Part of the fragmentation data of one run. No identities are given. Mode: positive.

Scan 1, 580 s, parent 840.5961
m/z (Th) | relative abundance %
----- | -----
175.1382 | 100
117.0951 | 97
409.2707 | 75
496.3307 | 74
795.5481 | 70
525.3550 | 63
233.1764 | 61
438.2874 | 59
157.1248 | 56
563.3781 | 54

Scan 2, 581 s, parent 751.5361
m/z (Th) | relative abundance %
----- | -----
87.0498 | 100
117.0956 | 57
233.1787 | 37
175.1383 | 35
203.1317 | 33
157.1283 | 28
447.2949 | 28
261.1733 | 22
115.0825 | 16
679.4610 | 16

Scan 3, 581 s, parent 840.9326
m/z (Th) | relative abundance %
----- | -----
117.0955 | 100
447.2937 | 71
175.1383 | 60
438.2896 | 54
496.3307 | 51
409.2703 | 51
467.3162 | 49
737.4997 | 42
525.8536 | 42
389.2544 | 41

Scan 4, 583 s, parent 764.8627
m/z (Th) | relative abundance %
----- | -----
764.8640 | 100
438.2898 | 25
409.2687 | 21
467.3121 | 21
447.2957 | 20
496.3336 | 20
525.3525 | 20
737.5027 | 17
679.4619 | 16
505.3375 | 16

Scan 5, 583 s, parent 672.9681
m/z (Th) | relative abundance %
----- | -----
669.9393 | 100
157.1260 | 78
117.0971 | 58
670.4412 | 54
99.0846 | 42
87.0500 | 39
115.0792 | 34
669.4385 | 32
460.3076 | 30
175.1356 | 27

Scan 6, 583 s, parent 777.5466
m/z (Th) | relative abundance %
----- | -----
117.0958 | 100
233.1771 | 74
496.3354 | 74
467.3125 | 74
447.2972 | 71
175.1408 | 69
438.2917 | 67
409.2725 | 67
525.3520 | 65
87.0494 | 60

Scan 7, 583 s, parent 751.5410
m/z (Th) | relative abundance %
----- | -----
87.0500 | 100
175.1362 | 38
117.0956 | 37
447.2974 | 33
203.1321 | 29
108.0908 | 28
233.1807 | 27
157.1251 | 22
679.4612 | 19
99.0866 | 18

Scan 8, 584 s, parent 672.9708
m/z (Th) | relative abundance %
----- | -----
157.1275 | 100
669.9360 | 93
669.4343 | 86
670.4510 | 80
117.0945 | 58
87.0505 | 56
175.1394 | 44
99.0862 | 34
652.4554 | 33
108.0924 | 31

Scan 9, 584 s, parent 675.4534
m/z (Th) | relative abundance %
----- | -----
675.4532 | 100
673.7112 | 27
673.4673 | 25
157.1270 | 19
554.3708 | 11
175.1380 | 10
117.0956 | 9
447.2981 | 9
409.2706 | 8
652.4361 | 8

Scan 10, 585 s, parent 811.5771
m/z (Th) | relative abundance %
----- | -----
117.0963 | 100
157.1260 | 46
87.0504 | 44
233.1781 | 44
186.1282 | 42
438.2930 | 42
175.1375 | 41
737.5018 | 38
563.3753 | 33
554.3806 | 33

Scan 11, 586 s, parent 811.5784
m/z (Th) | relative abundance %
----- | -----
175.1382 | 100
117.0980 | 96
233.1805 | 56
99.0859 | 54
115.0814 | 54
511.3394 | 52
540.3622 | 51
563.3745 | 50
525.3504 | 49
157.1281 | 48

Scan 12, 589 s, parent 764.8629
m/z (Th) | relative abundance %
----- | -----
764.8627 | 100
438.2922 | 24
467.3102 | 23
496.3310 | 21
409.2693 | 21
737.5067 | 18
525.3526 | 17
679.4601 | 16
447.2954 | 16
505.3364 | 15

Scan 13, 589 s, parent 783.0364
m/z (Th) | relative abundance %
----- | -----
87.0498 | 100
779.2001 | 45
175.1375 | 38
779.8767 | 36
779.5373 | 33
117.0961 | 32
764.5201 | 30
203.1316 | 28
505.3374 | 20
467.3139 | 20

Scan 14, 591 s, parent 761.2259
m/z (Th) | relative abundance %
----- | -----
467.3138 | 100
438.2910 | 98
496.3316 | 91
737.5021 | 84
117.0961 | 79
409.2718 | 76
447.2943 | 75
175.1369 | 74
679.4634 | 68
505.3370 | 68

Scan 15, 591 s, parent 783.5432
m/z (Th) | relative abundance %
----- | -----
87.0497 | 100
783.5413 | 95
117.0964 | 33
438.2896 | 32
203.1307 | 31
779.8705 | 25
175.1371 | 23
447.2901 | 23
764.1893 | 23
467.3129 | 22

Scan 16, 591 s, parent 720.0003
m/z (Th) | relative abundance %
----- | -----
719.9960 | 100
117.0955 | 33
438.2868 | 27
87.0509 | 26
432.2711 | 22
467.3115 | 21
175.1409 | 20
157.1279 | 18
606.9034 | 18
233.1790 | 16

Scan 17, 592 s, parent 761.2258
m/z (Th) | relative abundance %
----- | -----
438.2901 | 100
409.2694 | 82
467.3101 | 77
496.3310 | 72
117.0963 | 66
505.3352 | 64
737.5037 | 63
525.3520 | 63
447.2975 | 58
563.3788 | 58

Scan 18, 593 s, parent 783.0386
m/z (Th) | relative abundance %
----- | -----
87.0492 | 100
779.5319 | 52
117.0961 | 45
779.2069 | 43
764.8660 | 35
737.4987 | 35
175.1379 | 34
764.5311 | 31
447.2954 | 29
467.3123 | 28

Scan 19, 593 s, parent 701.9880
m/z (Th) | relative abundance %
----- | -----
698.9595 | 100
699.9758 | 99
698.4527 | 92
699.7237 | 87
699.4635 | 84
700.2206 | 64
157.1273 | 53
226.9557 | 47
175.1380 | 40
99.0866 | 38

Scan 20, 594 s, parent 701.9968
m/z (Th) | relative abundance %
----- | -----
699.9726 | 100
699.4662 | 74
699.7243 | 68
157.1261 | 62
698.9623 | 55
117.0941 | 28
698.4460 | 27
700.2278 | 24
700.4830 | 24
99.0862 | 23

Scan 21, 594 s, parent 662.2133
m/z (Th) | relative abundance %
----- | -----
87.0490 | 100
175.1370 | 85
117.0972 | 80
489.3220 | 74
409.2726 | 68
525.8530 | 68
496.3269 | 65
496.8305 | 61
467.8118 | 60
467.3151 | 58

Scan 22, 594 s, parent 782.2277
m/z (Th) | relative abundance %
----- | -----
779.2100 | 100
117.0964 | 89
87.0501 | 83
778.8763 | 62
467.3108 | 57
438.2938 | 49
380.2487 | 49
175.1375 | 48
779.5394 | 46
779.8715 | 45

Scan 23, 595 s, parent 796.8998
m/z (Th) | relative abundance %
----- | -----
117.0970 | 100
460.3065 | 95
175.1376 | 88
233.1782 | 85
793.4932 | 77
99.0864 | 73
737.5029 | 65
518.3460 | 60
563.3842 | 60
621.4242 | 60

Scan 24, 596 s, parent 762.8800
m/z (Th) | relative abundance %
----- | -----
447.2947 | 100
737.5021 | 93
467.3111 | 88
505.3369 | 85
679.4657 | 72
525.3555 | 69
389.2532 | 68
175.1373 | 66
496.3375 | 65
117.0957 | 65

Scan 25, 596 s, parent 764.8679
m/z (Th) | relative abundance %
----- | -----
764.8653 | 100
467.3123 | 29
438.2912 | 24
496.3311 | 24
737.5048 | 20
380.2494 | 18
525.3510 | 18
409.2698 | 17
117.0959 | 17
679.4611 | 16

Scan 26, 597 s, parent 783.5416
m/z (Th) | relative abundance %
----- | -----
783.5421 | 100
87.0496 | 43
117.0955 | 31
525.3512 | 30
467.3141 | 28
409.2682 | 25
505.3371 | 23
496.3338 | 23
175.1382 | 22
438.2922 | 21

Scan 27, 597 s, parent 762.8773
m/z (Th) | relative abundance %
----- | -----
117.0958 | 100
447.2954 | 96
679.4615 | 90
737.5075 | 87
496.3345 | 79
389.2522 | 76
621.4198 | 72
175.1370 | 67
409.2708 | 66
525.3498 | 64

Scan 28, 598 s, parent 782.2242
m/z (Th) | relative abundance %
----- | -----
175.1371 | 100
117.0964 | 93
87.0488 | 78
447.2959 | 75
525.3552 | 73
438.2945 | 63
563.3747 | 63
679.4590 | 60
467.3087 | 59
438.7879 | 57

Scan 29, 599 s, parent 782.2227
m/z (Th) | relative abundance %
----- | -----
505.3351 | 100
87.0499 | 92
175.1377 | 88
467.3141 | 88
447.2966 | 86
496.3322 | 77
525.3566 | 76
679.4613 | 75
409.2690 | 72
438.2899 | 71

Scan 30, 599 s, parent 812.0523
m/z (Th) | relative abundance %
----- | -----
87.0499 | 100
117.0958 | 36
203.1322 | 30
233.1772 | 29
175.1382 | 27
554.3746 | 23
453.2938 | 19
145.0898 | 18
200.1250 | 18
417.2448 | 17

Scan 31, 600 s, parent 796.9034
m/z (Th) | relative abundance %
----- | -----
175.1364 | 100
117.0965 | 88
563.3836 | 72
467.3115 | 72
99.0856 | 70
781.5312 | 67
87.0510 | 65
505.3318 | 62
157.1265 | 61
518.3499 | 58

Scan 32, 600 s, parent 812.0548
m/z (Th) | relative abundance %
----- | -----
87.0500 | 100
117.0962 | 45
175.1366 | 39
233.1765 | 27
203.1327 | 26
200.1255 | 22
99.0844 | 20
261.1721 | 18
453.2907 | 16
525.3519 | 16

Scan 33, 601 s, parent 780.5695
m/z (Th) | relative abundance %
----- | -----
117.0954 | 100
467.3094 | 87
175.1357 | 86
409.2697 | 85
438.2892 | 84
447.2941 | 67
87.0487 | 62
496.3327 | 61
438.7964 | 56
554.3745 | 54

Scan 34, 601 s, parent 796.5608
m/z (Th) | relative abundance %
----- | -----
117.0962 | 100
157.1261 | 64
431.2799 | 50
460.3063 | 46
175.1376 | 45
547.3727 | 43
99.0846 | 41
233.1792 | 41
467.3123 | 41
525.3594 | 40

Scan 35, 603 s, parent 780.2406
m/z (Th) | relative abundance %
----- | -----
117.0957 | 100
438.2904 | 71
409.2686 | 61
447.2932 | 61
496.3333 | 53
525.3507 | 48
737.5013 | 48
679.4551 | 45
554.8706 | 44
505.3384 | 44

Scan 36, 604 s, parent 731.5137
m/z (Th) | relative abundance %
----- | -----
727.9735 | 100
728.4878 | 71
99.0861 | 64
117.0969 | 59
157.1254 | 55
175.1375 | 43
710.9814 | 39
409.2676 | 36
728.9869 | 27
226.9563 | 26

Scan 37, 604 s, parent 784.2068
m/z (Th) | relative abundance %
----- | -----
784.2117 | 100
496.3319 | 32
409.2708 | 28
467.3105 | 28
447.2939 | 26
525.3556 | 25
737.5005 | 23
438.2900 | 22
554.3745 | 19
186.1287 | 19

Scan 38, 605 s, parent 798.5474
m/z (Th) | relative abundance %
----- | -----
798.5518 | 100
117.0966 | 13
175.1378 | 10
409.2676 | 9
795.5475 | 9
525.3550 | 8
157.1274 | 8
496.3253 | 8
460.3077 | 8
563.3777 | 8

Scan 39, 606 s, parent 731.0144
m/z (Th) | relative abundance %
----- | -----
727.9856 | 100
727.4745 | 62
157.1261 | 59
728.4964 | 48
438.2910 | 27
728.2559 | 24
728.9982 | 23
175.1408 | 21
115.0787 | 20
728.7637 | 18

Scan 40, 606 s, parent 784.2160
m/z (Th) | relative abundance %
----- | -----
784.2095 | 100
467.3133 | 26
525.3525 | 23
496.3320 | 21
438.2876 | 20
409.2683 | 20
117.0951 | 19
447.2951 | 18
389.2538 | 18
737.5038 | 17

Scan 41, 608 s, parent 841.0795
m/z (Th) | relative abundance %
----- | -----
87.0498 | 100
175.1371 | 47
117.0955 | 46
203.1328 | 39
233.1783 | 33
783.8735 | 30
784.2118 | 29
554.3745 | 28
496.3319 | 28
737.4998 | 28

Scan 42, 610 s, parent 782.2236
m/z (Th) | relative abundance %
----- | -----
117.0958 | 100
496.3306 | 68
467.3121 | 62
438.2910 | 59
447.2950 | 56
409.2692 | 54
737.5061 | 54
621.4202 | 54
525.3558 | 52
505.3362 | 48

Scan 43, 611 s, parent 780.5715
m/z (Th) | relative abundance %
----- | -----
467.3121 | 100
438.2888 | 92
117.0960 | 90
496.3295 | 80
175.1366 | 76
409.2675 | 73
525.3576 | 69
737.5002 | 68
447.2956 | 66
554.3743 | 65

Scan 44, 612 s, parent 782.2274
m/z (Th) | relative abundance %
----- | -----
496.3350 | 100
409.2694 | 98
438.2905 | 82
505.3368 | 82
467.3130 | 79
117.0966 | 76
175.1369 | 72
447.2961 | 71
737.5064 | 69
679.4648 | 66

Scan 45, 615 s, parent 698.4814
m/z (Th) | relative abundance %
----- | -----
117.0949 | 100
115.0810 | 96
226.9555 | 78
679.4574 | 78
99.0850 | 71
175.1359 | 69
505.3322 | 68
504.3307 | 62
467.3041 | 62
87.0504 | 61

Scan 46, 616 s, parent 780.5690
m/z (Th) | relative abundance %
----- | -----
438.2910 | 100
496.3300 | 91
467.3130 | 80
409.2690 | 76
447.2947 | 75
117.0967 | 74
525.3541 | 74
175.1372 | 71
389.2513 | 62
583.3947 | 58

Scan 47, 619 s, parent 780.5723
m/z (Th) | relative abundance %
----- | -----
496.3349 | 100
467.3123 | 97
409.2687 | 91
117.0965 | 79
438.2914 | 73
525.3553 | 69
447.2921 | 62
737.5005 | 60
389.2534 | 60
679.4631 | 59

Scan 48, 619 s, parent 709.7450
m/z (Th) | relative abundance %
----- | -----
175.1366 | 100
117.0967 | 88
496.3372 | 86
447.2954 | 85
467.3180 | 82
525.3510 | 81
642.4398 | 75
157.1264 | 75
438.2925 | 74
563.3685 | 66

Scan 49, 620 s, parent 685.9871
m/z (Th) | relative abundance %
----- | -----
175.1392 | 100
665.4586 | 81
117.0961 | 77
554.3785 | 71
438.2991 | 66
233.1783 | 60
683.4495 | 59
496.3308 | 51
684.4576 | 51
453.2946 | 49

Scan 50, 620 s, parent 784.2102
m/z (Th) | relative abundance %
----- | -----
784.2102 | 100
467.3105 | 25
438.2911 | 25
496.3315 | 23
525.3514 | 21
409.2686 | 17
175.1362 | 16
447.2936 | 15
496.8346 | 15
389.2528 | 15

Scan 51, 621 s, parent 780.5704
m/z (Th) | relative abundance %
----- | -----
467.3110 | 100
438.2907 | 93
175.1366 | 90
117.0960 | 89
409.2689 | 88
525.3516 | 87
447.2950 | 80
496.3313 | 78
737.5020 | 75
380.2491 | 71

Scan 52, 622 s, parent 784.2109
m/z (Th) | relative abundance %
----- | -----
784.2101 | 100
467.3114 | 24
438.2897 | 24
409.2671 | 21
496.3340 | 17
525.3544 | 17
447.2946 | 17
117.0967 | 16
554.3735 | 15
389.2524 | 15

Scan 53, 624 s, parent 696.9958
m/z (Th) | relative abundance %
----- | -----
117.0952 | 100
525.3524 | 95
554.3763 | 82
438.2876 | 80
233.1772 | 79
87.0498 | 78
677.7120 | 73
447.2970 | 71
175.1373 | 66
583.3943 | 65

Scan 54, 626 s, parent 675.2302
m/z (Th) | relative abundance %
----- | -----
673.7112 | 100
673.4592 | 53
467.3180 | 48
525.3564 | 39
438.2928 | 35
583.3999 | 32
424.2756 | 30
175.1377 | 29
563.3754 | 29
447.2887 | 27

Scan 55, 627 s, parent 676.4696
m/z (Th) | relative abundance %
----- | -----
673.4607 | 100
673.7086 | 94
673.9567 | 94
117.0950 | 79
409.2643 | 65
447.2933 | 64
87.0478 | 62
496.3330 | 59
674.2159 | 59
554.3691 | 58

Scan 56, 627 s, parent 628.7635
m/z (Th) | relative abundance %
----- | -----
628.7628 | 100
226.9531 | 12
158.9695 | 9
90.9815 | 9
117.0942 | 8
389.2522 | 7
175.1353 | 7
583.4003 | 7
626.4119 | 7
505.3306 | 7

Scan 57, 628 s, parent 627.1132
m/z (Th) | relative abundance %
----- | -----
226.9560 | 100
233.1791 | 61
117.0950 | 58
216.9235 | 41
467.3135 | 37
175.1355 | 35
186.1283 | 34
158.9677 | 32
505.3336 | 30
389.2597 | 27

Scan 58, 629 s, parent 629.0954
m/z (Th) | relative abundance %
----- | -----
629.0969 | 100
158.9678 | 12
226.9540 | 9
175.1371 | 9
117.0951 | 6
626.4175 | 6
389.2435 | 5
157.1104 | 5
563.3709 | 4
467.3089 | 4

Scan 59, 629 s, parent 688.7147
m/z (Th) | relative abundance %
----- | -----
688.7147 | 100
99.0847 | 12
117.0970 | 12
438.2971 | 11
409.2630 | 10
496.3340 | 9
467.3160 | 9
447.2931 | 8
583.3936 | 8
621.4116 | 8

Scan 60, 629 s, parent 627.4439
m/z (Th) | relative abundance %
----- | -----
226.9538 | 100
158.9689 | 73
117.0972 | 66
216.9253 | 63
175.1381 | 44
467.3061 | 41
563.3701 | 38
313.1978 | 34
409.2700 | 31
351.2255 | 29

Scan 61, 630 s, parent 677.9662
m/z (Th) | relative abundance %
----- | -----
677.9609 | 100
496.3286 | 23
675.9532 | 21
554.3685 | 18
612.4172 | 17
438.2892 | 16
675.4451 | 15
409.2673 | 14
431.2842 | 14
157.1266 | 14

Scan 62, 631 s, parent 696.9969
m/z (Th) | relative abundance %
----- | -----
438.2892 | 100
583.3938 | 98
505.3345 | 97
677.9594 | 91
467.3120 | 88
554.3760 | 88
226.9555 | 81
677.4572 | 80
87.0499 | 79
677.6956 | 78

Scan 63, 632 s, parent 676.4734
m/z (Th) | relative abundance %
----- | -----
673.9688 | 100
496.3258 | 100
175.1381 | 98
673.7115 | 97
409.2730 | 84
117.0961 | 84
554.3715 | 78
467.3131 | 75
583.3997 | 69
380.2503 | 64

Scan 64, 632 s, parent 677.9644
m/z (Th) | relative abundance %
----- | -----
677.9610 | 100
496.3356 | 25
554.3708 | 21
675.9467 | 20
675.4534 | 19
438.2962 | 16
351.2287 | 15
467.3160 | 15
117.0973 | 15
525.3491 | 14

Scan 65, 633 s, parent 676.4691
m/z (Th) | relative abundance %
----- | -----
673.4598 | 100
117.0966 | 82
525.3535 | 66
673.9556 | 66
673.7131 | 66
175.1356 | 65
99.0858 | 64
554.3654 | 58
583.3977 | 56
438.2875 | 55

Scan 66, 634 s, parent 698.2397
m/z (Th) | relative abundance %
----- | -----
175.1375 | 100
87.0486 | 81
438.2923 | 79
226.9562 | 79
467.3034 | 77
504.3262 | 65
409.2754 | 59
525.3521 | 58
117.0962 | 55
496.3292 | 55

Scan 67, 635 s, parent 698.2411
m/z (Th) | relative abundance %
----- | -----
226.9555 | 100
87.0488 | 54
621.4102 | 52
679.4534 | 52
175.1387 | 47
620.4119 | 42
99.0860 | 41
157.1249 | 41
467.3114 | 41
563.3777 | 40

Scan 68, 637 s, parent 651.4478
m/z (Th) | relative abundance %
----- | -----
648.4450 | 100
648.1093 | 65
651.4452 | 42
648.7819 | 41
649.1153 | 24
409.2724 | 17
496.3362 | 14
525.3535 | 14
554.3750 | 13
467.3117 | 12

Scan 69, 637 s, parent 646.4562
m/z (Th) | relative abundance %
----- | -----
175.1382 | 100
525.3482 | 100
447.3023 | 89
117.0964 | 78
389.2536 | 73
644.9447 | 66
233.1758 | 66
496.8397 | 63
563.3748 | 62
612.9179 | 62

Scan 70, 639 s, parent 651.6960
m/z (Th) | relative abundance %
----- | -----
651.6969 | 100
648.4443 | 87
648.7780 | 77
648.1119 | 50
649.1146 | 31
525.3533 | 25
447.2999 | 19
496.3348 | 18
649.4342 | 18
467.3098 | 16

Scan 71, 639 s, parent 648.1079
m/z (Th) | relative abundance %
----- | -----
648.1089 | 100
175.1379 | 18
447.2921 | 17
646.4288 | 17
525.3582 | 15
438.2876 | 15
505.3336 | 13
467.3098 | 12
313.2019 | 11
380.2481 | 11

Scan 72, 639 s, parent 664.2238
m/z (Th) | relative abundance %
----- | -----
662.4532 | 100
662.7054 | 93
226.9537 | 35
576.3932 | 18
525.3491 | 17
409.2703 | 17
438.2915 | 17
175.1392 | 16
233.1758 | 16
468.8063 | 16

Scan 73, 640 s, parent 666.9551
m/z (Th) | relative abundance %
----- | -----
666.9546 | 100
226.9552 | 27
409.2686 | 18
648.4473 | 15
438.2956 | 11
642.4268 | 11
117.0970 | 10
525.3514 | 10
87.0496 | 10
489.3241 | 9

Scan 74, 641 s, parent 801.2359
m/z (Th) | relative abundance %
----- | -----
117.0959 | 100
496.3324 | 94
467.3103 | 89
447.2965 | 86
186.1284 | 83
438.2890 | 70
496.8350 | 65
380.2462 | 62
525.8480 | 56
737.4987 | 56

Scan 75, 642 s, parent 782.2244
m/z (Th) | relative abundance %
----- | -----
467.3097 | 100
409.2731 | 89
447.2951 | 88
496.3317 | 83
175.1366 | 81
99.0853 | 80
525.3526 | 78
438.2869 | 76
679.4534 | 73
380.2518 | 70

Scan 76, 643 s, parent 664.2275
m/z (Th) | relative abundance %
----- | -----
662.4520 | 100
662.7047 | 93
226.9545 | 40
117.0962 | 36
496.3376 | 33
525.3577 | 32
158.9695 | 30
621.4239 | 30
555.3683 | 29
489.3242 | 27

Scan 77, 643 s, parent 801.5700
m/z (Th) | relative abundance %
----- | -----
438.2878 | 100
496.3335 | 99
467.3105 | 94
525.3497 | 88
621.4120 | 60
737.4960 | 59
795.5383 | 55
563.3751 | 54
117.0965 | 54
447.2924 | 54

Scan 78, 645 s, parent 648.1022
m/z (Th) | relative abundance %
----- | -----
648.0994 | 100
644.9382 | 39
525.3527 | 34
646.4359 | 32
438.2928 | 27
467.3111 | 25
644.6980 | 23
447.2956 | 23
554.3788 | 23
505.3315 | 21

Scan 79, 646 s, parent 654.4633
m/z (Th) | relative abundance %
----- | -----
651.6967 | 100
651.9487 | 86
651.4454 | 75
652.1973 | 56
652.4499 | 30
652.6997 | 17
226.9554 | 13
158.9681 | 9
467.3057 | 9
389.2546 | 8

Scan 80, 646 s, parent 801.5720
m/z (Th) | relative abundance %
----- | -----
467.3109 | 100
438.2902 | 83
496.3323 | 81
409.2668 | 75
117.0954 | 70
795.5418 | 66
679.4611 | 58
563.3782 | 54
621.4185 | 49
175.1359 | 49

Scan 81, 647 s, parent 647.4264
m/z (Th) | relative abundance %
----- | -----
647.4317 | 100
644.9435 | 26
644.4381 | 20
525.3546 | 17
644.6993 | 17
216.9302 | 15
467.3144 | 15
645.1920 | 14
438.2915 | 13
389.2559 | 12

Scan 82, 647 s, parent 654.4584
m/z (Th) | relative abundance %
----- | -----
651.6972 | 100
651.4493 | 81
651.9488 | 64
652.1996 | 35
652.4495 | 19
525.8566 | 11
216.9274 | 9
117.0964 | 7
496.3267 | 6
652.7130 | 6

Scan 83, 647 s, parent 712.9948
m/z (Th) | relative abundance %
----- | -----
710.2369 | 100
709.9897 | 86
710.4825 | 60
709.7398 | 55
709.4999 | 34
710.7324 | 31
216.9266 | 23
711.2355 | 19
496.3310 | 19
710.9996 | 18

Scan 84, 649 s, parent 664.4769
m/z (Th) | relative abundance %
----- | -----
662.7056 | 100
662.4511 | 82
662.9561 | 73
226.9557 | 64
496.3329 | 43
87.0495 | 40
496.8337 | 34
467.3090 | 34
526.3418 | 32
117.0971 | 32

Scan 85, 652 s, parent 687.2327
m/z (Th) | relative abundance %
----- | -----
667.4506 | 100
525.3587 | 80
409.2664 | 76
453.2914 | 75
438.2876 | 73
496.3297 | 72
583.4063 | 70
554.3787 | 67
226.9567 | 65
667.7874 | 64

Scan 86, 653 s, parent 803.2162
m/z (Th) | relative abundance %
----- | -----
803.2220 | 100
438.2872 | 18
467.3101 | 15
117.0966 | 15
496.3293 | 14
438.7907 | 14
409.2689 | 12
186.1276 | 11
175.1377 | 11
525.3525 | 10

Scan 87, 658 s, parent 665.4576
m/z (Th) | relative abundance %
----- | -----
87.0489 | 100
226.9564 | 83
662.9634 | 63
662.7154 | 61
662.4537 | 60
117.0959 | 54
175.1374 | 50
233.1768 | 41
583.8967 | 41
663.2082 | 41

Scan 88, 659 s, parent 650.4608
m/z (Th) | relative abundance %
----- | -----
647.4340 | 100
554.3757 | 57
525.3506 | 44
438.2924 | 42
409.2696 | 38
583.3915 | 35
447.2892 | 32
647.7607 | 32
612.4136 | 31
505.3316 | 31

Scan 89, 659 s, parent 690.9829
m/z (Th) | relative abundance %
----- | -----
688.2220 | 100
688.4731 | 87
687.9739 | 72
688.7239 | 53
688.9751 | 38
226.9543 | 33
689.4451 | 17
158.9683 | 14
409.2724 | 14
216.9274 | 14

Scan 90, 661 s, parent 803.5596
m/z (Th) | relative abundance %
----- | -----
803.5576 | 100
496.3315 | 19
438.2898 | 18
525.3539 | 16
795.5447 | 16
583.9036 | 15
467.3086 | 14
409.2708 | 14
117.0949 | 14
554.3757 | 13

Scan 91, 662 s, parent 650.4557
m/z (Th) | relative abundance %
----- | -----
647.4347 | 100
409.2710 | 55
647.7595 | 45
380.2527 | 45
496.3326 | 44
648.4357 | 44
525.3572 | 43
467.3158 | 42
554.3789 | 40
583.3965 | 35

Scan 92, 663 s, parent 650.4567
m/z (Th) | relative abundance %
----- | -----
647.4301 | 100
438.2885 | 52
467.3080 | 41
648.4395 | 40
409.2643 | 39
496.3279 | 38
648.1023 | 36
380.2441 | 32
554.8774 | 31
371.2448 | 31

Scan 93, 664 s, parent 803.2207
m/z (Th) | relative abundance %
----- | -----
803.2259 | 100
438.2904 | 14
467.3125 | 14
117.0961 | 13
496.3300 | 12
525.3548 | 12
795.5471 | 10
380.2489 | 10
438.7939 | 10
447.2921 | 10

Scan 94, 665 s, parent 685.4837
m/z (Th) | relative abundance %
----- | -----
87.0496 | 100
117.0955 | 89
175.1371 | 61
233.1812 | 47
389.2512 | 36
226.9518 | 35
453.2872 | 33
203.1293 | 31
683.9572 | 31
496.3319 | 29

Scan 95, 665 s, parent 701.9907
m/z (Th) | relative abundance %
----- | -----
698.9600 | 100
226.9535 | 86
698.4538 | 72
699.4755 | 63
117.0958 | 37
699.2335 | 34
699.7268 | 31
438.2921 | 27
583.3976 | 27
186.1274 | 23

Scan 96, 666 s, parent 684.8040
m/z (Th) | relative abundance %
----- | -----
681.4667 | 100
681.2156 | 100
87.0503 | 60
681.7195 | 59
175.1379 | 27
226.9553 | 24
409.2681 | 21
467.3162 | 20
681.9801 | 19
117.0954 | 16

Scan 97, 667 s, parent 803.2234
m/z (Th) | relative abundance %
----- | -----
803.2242 | 100
438.2908 | 17
496.3309 | 15
525.3552 | 15
467.3106 | 15
737.5023 | 13
795.5435 | 13
409.2699 | 12
447.2978 | 12
525.8572 | 12

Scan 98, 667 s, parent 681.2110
m/z (Th) | relative abundance %
----- | -----
681.2139 | 100
87.0495 | 35
678.4169 | 27
679.4554 | 26
117.0968 | 24
677.9677 | 22
99.0862 | 17
438.2937 | 16
175.1366 | 15
678.2153 | 15

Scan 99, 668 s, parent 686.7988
m/z (Th) | relative abundance %
----- | -----
686.7983 | 100
87.0504 | 28
117.0957 | 13
233.1774 | 12
438.2898 | 11
467.3138 | 11
525.3548 | 7
203.1340 | 7
496.8349 | 7
505.3358 | 7

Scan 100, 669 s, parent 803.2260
m/z (Th) | relative abundance %
----- | -----
803.2269 | 100
438.2902 | 13
226.9548 | 13
525.3492 | 11
737.5013 | 10
467.3085 | 10
496.8340 | 9
117.0968 | 8
583.4068 | 8
186.1280 | 8

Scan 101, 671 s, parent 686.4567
m/z (Th) | relative abundance %
----- | -----
686.4541 | 100
87.0501 | 34
175.1376 | 14
117.0971 | 12
438.2899 | 9
233.1774 | 9
157.1260 | 9
671.4550 | 9
554.3754 | 8
313.2018 | 8

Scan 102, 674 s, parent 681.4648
m/z (Th) | relative abundance %
----- | -----
681.4659 | 100
678.4155 | 31
679.4634 | 22
117.0966 | 21
526.3444 | 21
525.3518 | 20
467.3135 | 19
467.8090 | 19
175.1380 | 18
438.2928 | 18

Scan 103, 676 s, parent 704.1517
m/z (Th) | relative abundance %
----- | -----
226.9543 | 100
87.0498 | 64
117.0952 | 39
583.3936 | 31
525.3480 | 29
409.2703 | 27
175.1374 | 25
702.4815 | 23
467.3117 | 23
438.2867 | 22

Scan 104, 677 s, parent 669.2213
m/z (Th) | relative abundance %
----- | -----
666.4620 | 100
666.2072 | 100
666.7057 | 51
665.9583 | 47
226.9551 | 35
666.9652 | 28
667.4488 | 23
158.9689 | 20
667.2132 | 16
667.1121 | 15

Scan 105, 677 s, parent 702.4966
m/z (Th) | relative abundance %
----- | -----
226.9548 | 100
699.4666 | 49
87.0506 | 47
698.9487 | 38
117.0956 | 33
186.1264 | 28
699.2279 | 26
175.1363 | 26
496.3334 | 23
447.3087 | 22

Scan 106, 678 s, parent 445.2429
m/z (Th) | relative abundance %
----- | -----
445.2432 | 100
443.3322 | 25
399.2374 | 13
443.3001 | 12
176.0704 | 7
341.1905 | 6
400.2393 | 5
158.9723 | 5
443.2521 | 4

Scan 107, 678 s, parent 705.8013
m/z (Th) | relative abundance %
----- | -----
705.7995 | 100
703.2273 | 42
702.9756 | 24
87.0499 | 24
703.4768 | 23
226.9546 | 19
703.7255 | 15
702.7308 | 12
200.1260 | 9
203.1296 | 9

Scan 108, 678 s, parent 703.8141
m/z (Th) | relative abundance %
----- | -----
226.9550 | 100
87.0508 | 54
117.0957 | 50
158.9685 | 30
200.1269 | 29
203.1315 | 27
554.3724 | 21
380.2513 | 19
525.3524 | 18
261.1697 | 18

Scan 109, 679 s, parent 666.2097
m/z (Th) | relative abundance %
----- | -----
666.2074 | 100
226.9541 | 54
496.3316 | 25
438.2866 | 18
117.0960 | 17
158.9689 | 17
525.3547 | 17
389.2570 | 16
554.3824 | 16
525.8547 | 13

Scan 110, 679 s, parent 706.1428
m/z (Th) | relative abundance %
----- | -----
706.1387 | 100
702.9783 | 29
703.2278 | 26
87.0502 | 21
226.9541 | 20
703.4786 | 17
703.7245 | 16
158.9690 | 14
704.4733 | 13
117.0964 | 12

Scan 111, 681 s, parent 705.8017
m/z (Th) | relative abundance %
----- | -----
705.8035 | 100
703.2280 | 29
87.0498 | 28
702.9775 | 23
226.9567 | 21
703.4801 | 19
703.7252 | 14
117.0956 | 12
702.7329 | 11
690.4603 | 7

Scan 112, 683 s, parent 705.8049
m/z (Th) | relative abundance %
----- | -----
705.8035 | 100
226.9554 | 25
703.2261 | 23
87.0498 | 21
702.9781 | 20
702.7344 | 18
703.4843 | 17
703.7257 | 10
175.1380 | 8
692.4760 | 7

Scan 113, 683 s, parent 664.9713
m/z (Th) | relative abundance %
----- | -----
226.9552 | 100
158.9690 | 45
409.2600 | 43
583.3951 | 38
467.3087 | 38
554.3713 | 35
496.3325 | 33
438.2865 | 25
663.4404 | 25
504.3272 | 25

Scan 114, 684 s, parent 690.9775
m/z (Th) | relative abundance %
----- | -----
688.2256 | 100
688.4738 | 66
688.7177 | 58
226.9563 | 57
687.9684 | 56
689.4477 | 48
216.9272 | 38
612.4224 | 29
158.9682 | 28
688.9670 | 24

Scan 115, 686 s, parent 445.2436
m/z (Th) | relative abundance %
----- | -----
445.2421 | 100
443.3376 | 33
399.2412 | 33
443.2986 | 17
176.0704 | 12
443.2639 | 8
175.0419 | 7
158.9702 | 5

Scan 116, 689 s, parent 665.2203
m/z (Th) | relative abundance %
----- | -----
226.9558 | 100
467.3123 | 66
583.3956 | 65
496.3410 | 62
554.3754 | 54
525.3549 | 52
612.4199 | 51
438.2957 | 51
117.0957 | 49
409.2691 | 45

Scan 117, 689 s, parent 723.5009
m/z (Th) | relative abundance %
----- | -----
87.0512 | 100
226.9564 | 94
200.1270 | 64
117.0969 | 45
489.3304 | 36
447.2884 | 33
203.1308 | 33
467.3198 | 32
721.4970 | 32
158.9652 | 32

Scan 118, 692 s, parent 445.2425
m/z (Th) | relative abundance %
----- | -----
445.2429 | 100
443.3392 | 38
399.2381 | 22
176.0708 | 18
443.3011 | 15
400.2429 | 11
90.9825 | 7
341.2003 | 7
172.0380 | 6
175.0371 | 6

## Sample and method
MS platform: impact
Method: LC-MS C18 positive ESI, maXis Impact
Run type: blank
Keywords: Chagas, fecal, Trypanosoma cruzi
